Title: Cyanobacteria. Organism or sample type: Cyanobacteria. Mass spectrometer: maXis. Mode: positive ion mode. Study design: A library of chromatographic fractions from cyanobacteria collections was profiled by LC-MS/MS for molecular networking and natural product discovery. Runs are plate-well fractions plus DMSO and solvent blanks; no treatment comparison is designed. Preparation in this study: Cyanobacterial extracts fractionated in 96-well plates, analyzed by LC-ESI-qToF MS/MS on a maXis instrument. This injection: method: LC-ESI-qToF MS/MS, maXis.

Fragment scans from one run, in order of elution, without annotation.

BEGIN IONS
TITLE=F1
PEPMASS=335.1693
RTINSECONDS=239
335.1711 999
333.2021 706
220.1416 47
146.9226 47
128.0618 45
183.1194 42
123.1190 41
143.0854 40
316.1913 40
260.0881 39
247.1344 37
307.0700 37
308.1243 35
204.1048 35
315.2010 35
151.1187 33
239.2322 33
286.1660 33
119.0888 32
187.1546 32
161.1352 31
299.2071 31
189.1614 30
149.9148 29
160.0808 29
END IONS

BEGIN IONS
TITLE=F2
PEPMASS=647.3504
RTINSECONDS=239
335.1714 999
336.1760 311
336.2481 310
333.2006 89
337.1819 82
285.7890 69
552.5438 63
383.0995 62
437.1898 59
532.9578 56
231.9067 53
338.2679 53
162.0511 52
352.1448 52
424.9002 52
307.9845 51
461.9346 51
568.4092 50
263.1304 48
323.1538 48
591.3910 48
277.1704 46
403.2856 46
519.3435 46
177.0590 45
353.1203 45
482.1240 45
631.7629 45
304.9983 44
363.2495 44
645.4438 44
183.8663 43
379.1826 43
603.8325 43
391.1353 42
423.2197 42
END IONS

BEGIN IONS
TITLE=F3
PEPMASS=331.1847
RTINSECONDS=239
331.1881 999
251.1641 826
268.2565 480
315.1924 425
329.2416 425
119.0280 409
181.0674 378
303.1657 354
311.1714 346
267.0907 338
246.0530 322
311.1187 322
143.9605 315
191.9116 315
232.9263 315
301.1175 315
123.1102 307
272.0678 307
293.1067 307
267.9990 283
313.1795 283
161.9599 275
329.1890 268
END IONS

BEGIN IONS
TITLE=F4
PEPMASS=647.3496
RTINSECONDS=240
335.1710 999
336.2504 456
336.1770 231
337.2527 127
335.2196 58
173.8298 55
337.1768 50
333.2047 49
556.2661 49
443.1118 48
297.0597 43
306.8963 42
134.9964 41
376.1971 41
79.8770 40
357.1984 40
647.3510 40
END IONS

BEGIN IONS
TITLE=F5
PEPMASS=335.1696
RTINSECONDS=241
335.1718 999
333.2017 823
297.2515 61
302.7606 45
279.0859 45
141.0003 42
185.0910 40
311.9129 40
229.1357 38
315.1935 37
113.0584 35
189.0055 35
121.0934 35
219.1123 35
253.1978 35
145.1044 33
END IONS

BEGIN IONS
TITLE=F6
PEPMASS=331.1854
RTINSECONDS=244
331.1871 999
195.1379 112
278.2188 91
251.1638 84
138.0568 64
181.0997 64
270.9890 64
277.2157 63
313.3348 63
328.2856 62
269.1153 60
147.0699 56
107.9770 55
278.9896 55
290.1600 55
119.0129 54
223.0723 54
242.1290 54
248.8995 54
264.9127 53
133.1031 52
244.1493 52
287.0121 52
310.9401 52
89.9854 50
215.0333 50
285.1004 50
153.1245 49
199.1478 49
233.1042 48
329.2419 48
161.1227 47
248.1214 47
295.2274 47
214.1644 46
299.1558 46
END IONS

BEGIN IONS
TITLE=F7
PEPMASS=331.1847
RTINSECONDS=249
331.1876 999
283.1286 46
262.1240 28
283.0968 27
162.1398 26
133.0605 25
288.9945 25
306.3310 24
147.0794 24
195.1387 23
149.0946 23
251.2031 22
272.8793 22
180.0697 22
147.1104 21
247.1438 21
135.0562 20
161.0947 20
193.0990 20
329.1353 20
137.0878 20
243.1362 20
105.0579 19
158.9771 19
214.1641 19
229.0753 19
158.9972 19
234.1795 19
252.8557 19
287.2276 19
171.0979 18
185.0313 18
279.2353 18
292.1227 18
235.1308 18
329.1753 18
END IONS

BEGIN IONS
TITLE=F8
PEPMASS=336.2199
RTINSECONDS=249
336.2211 999
334.2084 539
299.2002 276
333.2045 272
63.0479 262
66.0785 235
294.9291 230
183.9121 226
303.1344 226
145.1007 221
101.9496 216
106.0701 216
211.1253 216
209.0797 212
277.1372 203
279.1189 203
133.1016 198
154.0419 193
280.1607 193
289.1976 180
273.8995 175
291.1947 175
149.1262 170
292.9090 170
334.2662 133
END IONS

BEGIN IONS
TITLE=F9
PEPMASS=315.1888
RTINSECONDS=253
195.1343 999
299.2005 900
313.1732 832
297.1829 749
277.2125 575
177.1284 484
195.0349 477
215.1464 416
241.1576 416
158.9624 401
138.9940 394
149.0950 386
288.0316 386
175.0876 378
219.1332 371
155.0865 356
308.1563 356
215.0510 348
259.1650 348
133.1021 341
180.1049 341
117.0733 333
177.0923 333
273.1298 325
276.9026 325
282.2401 325
109.0262 318
158.0252 318
196.1311 318
107.0896 310
151.0750 310
128.0643 303
135.1120 303
139.1137 303
283.2046 303
312.3177 303
END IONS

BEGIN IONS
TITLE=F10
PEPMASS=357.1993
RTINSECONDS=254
357.2004 999
257.1161 135
355.1806 115
303.0817 99
214.0508 87
336.2820 77
337.1001 77
325.8737 75
175.0836 73
189.0849 70
280.1833 70
302.2240 69
339.8795 67
166.1178 66
237.0853 66
237.1589 66
297.1023 66
336.2086 66
197.1781 65
235.0913 65
205.1499 63
275.1199 63
334.0956 63
223.0990 60
232.9751 60
263.1791 60
306.2129 60
275.0341 57
194.0962 55
338.2632 55
337.1692 54
355.1433 54
219.0623 52
231.1165 52
280.8577 52
350.3620 52
END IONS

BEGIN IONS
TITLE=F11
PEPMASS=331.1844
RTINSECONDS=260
331.1865 999
329.1647 94
294.1334 60
243.1025 57
47.9700 51
159.0099 51
131.0956 47
202.0919 47
97.0696 46
277.1904 46
314.1455 46
97.9639 44
133.1019 42
137.1322 41
232.0311 41
263.0595 41
206.1575 40
213.0804 40
157.0956 39
211.8490 39
226.2314 39
271.1691 39
329.3429 39
155.0789 38
177.1571 38
245.9501 38
251.1276 38
313.1795 38
123.0440 37
137.0949 37
233.1148 37
252.9034 37
313.1867 37
242.1226 36
255.9512 36
275.1991 36
END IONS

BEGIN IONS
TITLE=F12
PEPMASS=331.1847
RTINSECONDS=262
331.1856 999
283.1334 120
320.1676 93
176.0751 87
195.0900 87
313.1560 84
169.0033 74
190.9697 74
198.8893 74
294.1435 74
329.1930 71
105.0680 68
243.1700 68
149.0971 66
139.1651 63
149.1237 62
230.0765 60
292.0308 60
199.0605 58
220.9308 58
294.9052 57
207.0671 55
END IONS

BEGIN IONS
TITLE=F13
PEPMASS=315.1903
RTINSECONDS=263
315.1925 999
297.1808 181
298.1848 51
115.0510 29
313.1735 28
176.9928 22
275.1980 22
295.1481 20
276.0251 19
105.0681 18
193.0189 18
267.0745 18
185.1560 17
195.1402 17
271.1461 17
297.2857 16
257.1867 16
236.9197 16
269.1440 16
223.0632 15
227.1784 15
245.1134 15
166.9937 15
185.8798 15
197.1248 15
214.2545 14
177.0908 14
165.1034 13
221.1676 13
235.1339 13
131.0865 13
169.1250 13
304.8003 13
239.1783 12
313.1442 12
183.1166 10
END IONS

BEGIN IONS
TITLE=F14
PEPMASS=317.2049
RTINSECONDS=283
317.2081 999
299.1963 179
315.1894 152
315.2210 124
300.2031 81
201.0177 68
169.0193 65
196.9214 62
240.9786 59
247.1759 57
315.1400 53
293.0701 52
131.0835 51
151.1143 51
193.0499 51
236.1642 49
277.1613 49
297.1787 46
228.9043 45
232.8936 45
301.2136 45
196.1374 44
239.1960 44
285.8168 44
125.0928 43
265.8860 43
229.1121 41
280.0983 41
312.3145 41
END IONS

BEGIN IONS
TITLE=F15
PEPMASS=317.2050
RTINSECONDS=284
317.2056 999
299.1968 108
315.1933 84
107.0854 65
143.0784 63
313.2115 60
255.0954 53
297.1212 51
298.9733 51
162.9825 50
254.0918 50
159.0752 49
217.0490 49
240.9317 49
259.1391 47
278.0495 47
270.2163 45
265.0261 44
312.9716 43
131.0843 42
175.0152 42
180.9819 42
279.2323 42
END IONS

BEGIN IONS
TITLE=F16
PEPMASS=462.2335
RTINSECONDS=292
462.2365 999
360.1382 20
378.1525 19
383.2205 19
411.2591 19
247.2379 18
333.1611 17
195.0262 17
400.1382 16
358.8814 16
411.9779 15
277.2269 14
339.1869 14
243.8943 14
370.9224 14
426.2654 14
107.0338 13
363.1966 13
393.2057 13
401.0285 13
342.6629 13
413.3283 13
182.9984 13
342.2393 13
362.2300 13
151.1139 12
177.1121 12
324.0975 12
375.9958 12
377.8120 12
381.2709 12
178.1148 12
290.2175 12
460.3036 9
END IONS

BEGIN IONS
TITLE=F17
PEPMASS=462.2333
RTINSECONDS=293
462.2375 999
144.0754 54
383.1391 54
291.8614 47
340.1477 46
312.6590 45
306.0321 44
120.0794 41
336.1801 41
355.1286 41
316.8470 40
384.2581 40
385.9220 40
414.0333 40
364.2486 39
418.1461 39
302.0894 38
309.0479 38
368.1756 38
385.7773 36
249.1698 35
207.1334 34
END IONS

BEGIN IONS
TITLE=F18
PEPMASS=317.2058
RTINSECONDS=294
317.2083 999
299.1964 148
300.2006 39
301.2149 14
277.2100 8
315.1929 8
301.2417 7
240.9839 6
160.0555 6
END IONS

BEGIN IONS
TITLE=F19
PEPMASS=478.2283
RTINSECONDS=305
478.2329 999
330.6776 36
371.8857 35
469.1332 33
151.0774 32
157.0659 32
384.1685 31
303.1594 28
390.2628 27
341.2059 26
417.4017 26
428.9933 26
169.0994 25
381.0421 25
170.1052 24
409.8804 24
421.2452 24
475.3270 24
294.9742 24
439.8623 24
262.9889 23
383.6771 23
144.0826 22
167.0325 22
376.1161 22
402.9787 22
405.1552 22
363.2844 22
455.1078 22
476.2341 22
307.8699 21
424.2408 21
430.2020 21
END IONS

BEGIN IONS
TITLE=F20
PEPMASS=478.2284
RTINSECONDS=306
478.2331 999
475.3191 44
390.0746 37
410.0382 36
476.3090 34
339.1946 32
368.0769 32
343.0693 32
356.7402 31
444.7271 29
465.8503 28
429.1794 28
253.1226 27
258.0707 27
170.1080 26
323.1603 26
330.1246 26
334.9410 26
457.3745 26
401.1713 25
453.1955 25
432.3024 25
128.9490 24
302.1911 24
347.1292 24
365.1387 24
387.1397 24
443.3513 24
165.0579 23
329.1706 23
356.1841 23
452.4416 23
475.3494 23
359.8900 23
399.9165 23
452.2807 23
END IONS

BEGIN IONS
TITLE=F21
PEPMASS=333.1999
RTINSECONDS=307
333.2042 999
246.1579 233
331.1815 80
294.2504 71
315.1951 63
294.9268 58
312.1564 57
200.8598 51
242.9447 51
247.1702 51
313.8925 51
223.1055 50
236.9052 50
205.1562 48
216.9440 48
271.1896 48
313.1802 48
189.1635 47
263.1701 46
135.0822 45
191.9398 45
226.2531 45
161.1332 42
202.0916 42
246.1163 42
110.0764 41
143.0859 41
232.9246 41
331.2278 40
140.1394 39
294.8653 39
330.7107 39
207.1014 36
207.1741 36
331.1564 27
END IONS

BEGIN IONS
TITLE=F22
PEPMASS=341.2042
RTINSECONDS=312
277.1767 999
339.1885 885
323.1943 754
323.3384 535
257.1628 482
236.7943 429
152.9842 412
303.2665 412
241.2346 386
274.0744 377
137.0973 359
163.0714 359
192.0938 359
296.1990 359
303.2353 359
109.1030 351
133.0859 351
264.1344 351
278.1889 351
326.2985 351
321.3123 342
172.9935 333
303.0551 324
325.1959 324
190.1017 316
324.2002 298
294.2716 245
END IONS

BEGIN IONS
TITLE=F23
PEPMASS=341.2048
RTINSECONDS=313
341.2080 999
323.1962 256
339.1910 161
277.1816 146
303.2346 126
249.1795 98
240.2283 83
310.9091 78
131.0824 72
294.2878 72
224.9226 68
299.9108 68
275.1965 67
324.0409 67
263.1248 65
324.2002 65
314.1780 64
325.2029 62
321.1875 59
262.8956 58
322.1376 58
173.1143 57
278.1828 57
137.0590 55
278.9336 55
301.2220 55
140.1440 54
201.1503 52
232.1348 52
242.9353 51
320.9063 51
END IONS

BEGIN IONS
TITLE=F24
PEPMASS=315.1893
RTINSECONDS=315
315.1902 999
299.1967 110
306.1752 90
253.0433 77
256.1525 76
313.1779 76
109.0991 74
305.1452 73
198.1859 70
277.1911 64
255.0832 61
291.8447 60
184.0207 59
187.1116 56
109.0616 54
220.9315 54
221.2334 54
271.1665 54
215.0337 53
294.9540 53
161.0220 50
215.1855 50
258.0450 50
311.1723 50
313.2337 46
END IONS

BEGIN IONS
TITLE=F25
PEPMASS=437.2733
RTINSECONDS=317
437.2769 999
229.0724 78
327.1828 78
186.1351 75
429.6855 65
357.1453 61
362.8402 61
377.9900 61
297.9313 60
331.0899 58
172.9856 54
354.9182 54
355.1882 53
378.9309 53
409.2313 53
414.8837 51
435.2569 51
318.9617 50
358.1541 50
422.2910 50
301.1690 49
END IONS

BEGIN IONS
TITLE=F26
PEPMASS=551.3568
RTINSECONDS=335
551.3613 999
313.1682 465
295.1576 406
263.1313 209
281.1416 188
331.1766 120
314.1709 101
299.1519 97
264.1354 80
296.1604 78
282.1414 72
279.1897 56
304.1546 48
215.1094 41
295.1118 40
519.3231 40
300.1566 37
265.1461 35
279.1493 34
317.1942 32
219.1349 31
267.1254 31
317.1623 30
251.1313 29
297.1548 28
301.1753 27
411.3079 25
131.9586 24
354.1802 24
221.1679 24
316.1670 24
226.1059 23
275.2035 23
283.1441 23
303.1419 23
297.0527 23
END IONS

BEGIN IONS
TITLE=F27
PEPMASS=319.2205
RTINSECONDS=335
319.2231 999
301.2130 228
302.2174 144
317.1966 138
242.2813 109
263.1253 87
251.1436 68
151.1140 67
270.9236 64
271.0940 64
305.1690 64
65.0551 63
143.0451 62
290.0178 62
175.0732 60
204.1648 60
304.2518 60
267.1464 59
178.1760 58
281.1916 58
169.0217 56
123.1126 55
248.0619 55
209.0743 54
220.1006 54
215.1064 52
269.1443 52
205.0617 51
221.1472 51
174.9757 50
222.0954 50
133.0952 47
307.1612 47
313.1764 47
121.0979 46
188.0519 46
END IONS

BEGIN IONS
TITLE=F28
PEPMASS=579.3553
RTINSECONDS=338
301.1741 999
279.1929 694
302.1764 427
579.3588 388
280.1965 378
319.2251 291
320.2260 277
321.2289 248
321.1826 221
321.1288 159
248.0774 151
562.3240 118
281.2010 111
313.1762 111
218.9739 107
277.1806 107
275.1199 105
282.2136 105
284.1362 99
290.1005 95
207.1692 91
267.0519 91
303.1451 91
407.2769 91
563.3199 91
159.0752 89
322.2351 89
515.4504 89
304.1302 87
271.1430 85
454.8101 85
576.3574 85
257.0925 83
276.1278 80
322.1303 80
376.1774 80
END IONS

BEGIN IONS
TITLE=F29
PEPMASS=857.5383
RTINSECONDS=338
301.1747 999
857.5415 424
302.1751 197
579.3630 59
580.3551 55
295.1585 55
855.4929 51
558.3649 45
303.1823 43
349.1835 43
END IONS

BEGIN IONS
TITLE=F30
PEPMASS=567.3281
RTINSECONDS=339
567.3332 999
279.1030 779
297.1133 603
313.1306 389
535.3080 363
315.1882 351
311.1300 317
565.3380 261
536.3066 219
280.1119 213
343.1539 182
342.1562 179
278.0949 178
329.1396 172
201.0356 159
537.3099 152
229.0593 129
328.1233 129
211.0652 125
122.9712 123
162.0107 123
298.1173 120
312.1057 114
429.7476 114
267.1192 109
279.1921 109
151.0172 108
313.1721 108
330.1402 103
423.6830 103
179.0497 102
165.0363 100
213.0232 100
173.0188 97
302.1722 97
331.1423 97
END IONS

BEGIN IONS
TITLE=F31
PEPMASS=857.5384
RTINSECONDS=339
301.1735 999
857.5460 258
302.1765 166
579.3558 80
580.3677 53
303.1796 42
END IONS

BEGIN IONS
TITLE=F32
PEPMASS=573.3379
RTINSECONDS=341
279.1914 999
319.2225 710
573.3413 176
317.1513 145
318.1511 138
321.1349 131
301.1731 123
320.2275 122
557.4000 120
315.1918 117
298.6777 104
299.2352 97
280.1937 94
229.0697 89
570.3480 89
322.1873 87
199.0462 76
118.9783 74
456.3102 72
543.3113 72
571.3267 72
133.0057 71
319.1268 71
159.0076 69
296.1411 69
142.0258 66
180.0274 66
247.1475 66
173.0251 64
223.0338 64
313.1237 64
119.0304 62
181.0222 62
295.1520 62
517.1741 62
165.0014 61
END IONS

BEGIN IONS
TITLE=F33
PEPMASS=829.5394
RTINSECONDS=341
573.3424 999
574.3494 495
579.3622 300
301.1751 271
575.3400 118
591.3519 97
826.5273 91
349.2233 68
802.7586 66
320.2253 62
332.1923 62
231.1530 60
572.8130 57
279.1985 55
421.2206 55
570.3861 55
535.3233 54
792.4213 54
332.1632 53
371.2527 51
587.3284 51
316.1919 50
701.8721 50
280.1946 47
573.2556 47
827.2885 47
END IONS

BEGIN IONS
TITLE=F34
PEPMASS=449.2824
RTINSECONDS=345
449.2861 999
348.9923 118
323.2238 113
135.1119 111
397.9594 111
300.8829 101
266.1451 97
275.1959 97
370.2175 97
279.1857 94
183.0630 92
373.1799 92
301.2386 90
302.1825 90
309.6638 90
337.1585 88
196.1286 84
314.1597 82
317.1797 82
399.0283 82
235.1707 80
369.2530 80
105.0661 78
301.1766 78
307.0389 78
331.1898 78
314.0186 76
333.1685 76
335.1587 73
198.0523 71
END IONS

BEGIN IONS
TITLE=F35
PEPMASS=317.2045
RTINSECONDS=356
317.2075 999
315.1924 160
288.3220 54
225.1581 52
315.2304 46
304.1650 44
135.0541 41
255.8909 41
207.8702 40
314.2340 40
315.1414 40
126.0383 36
143.1451 36
152.9473 36
207.1047 36
251.0584 36
294.7519 36
295.1539 35
269.1460 32
228.0014 31
268.1330 31
297.1795 31
260.2812 30
193.1380 29
273.8928 29
239.0878 28
301.2188 23
END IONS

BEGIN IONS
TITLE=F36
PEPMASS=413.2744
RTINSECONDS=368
381.2522 999
236.2011 490
382.2556 347
264.1921 298
157.0729 247
118.0627 197
413.2778 150
124.0795 142
189.1657 140
175.0817 126
265.1955 125
266.2037 97
144.0443 88
131.0820 86
371.1671 86
346.2685 82
126.0964 79
353.2816 79
352.1452 76
383.2519 76
201.1895 74
384.2903 74
411.1463 72
367.2206 69
376.2933 69
109.0989 68
163.1503 68
247.1629 68
372.1772 68
161.0949 66
163.1121 66
372.1465 66
111.1185 65
147.1158 65
335.2499 65
382.1966 65
END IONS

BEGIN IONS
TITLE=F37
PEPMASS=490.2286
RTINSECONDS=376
490.2325 999
383.1448 10
487.3276 8
288.9289 7
304.3769 6
419.1695 5
226.9567 5
297.0287 5
344.0610 5
END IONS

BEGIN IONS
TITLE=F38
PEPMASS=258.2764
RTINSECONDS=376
258.2776 999
256.3031 203
207.1728 117
149.1265 95
147.1159 77
189.1557 72
151.1140 71
200.9497 71
256.2672 69
240.2776 66
121.1001 65
190.1643 65
216.9582 65
199.0412 63
144.0419 62
190.9865 62
138.0990 59
188.9811 59
208.1833 56
137.0904 54
163.1402 54
165.1626 54
END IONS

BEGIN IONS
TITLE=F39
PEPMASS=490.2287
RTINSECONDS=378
490.2330 999
END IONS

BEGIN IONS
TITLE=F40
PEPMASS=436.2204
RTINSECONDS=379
230.0604 999
232.0592 435
231.0621 408
352.3396 338
371.1552 328
405.4916 269
396.1115 247
278.8567 236
343.1570 236
203.1650 231
434.1865 231
433.2911 226
132.0798 220
213.0312 220
247.0128 215
425.2086 215
176.0674 209
320.7097 209
391.1281 209
157.0334 204
321.2411 204
388.2911 193
371.2141 188
372.2003 188
END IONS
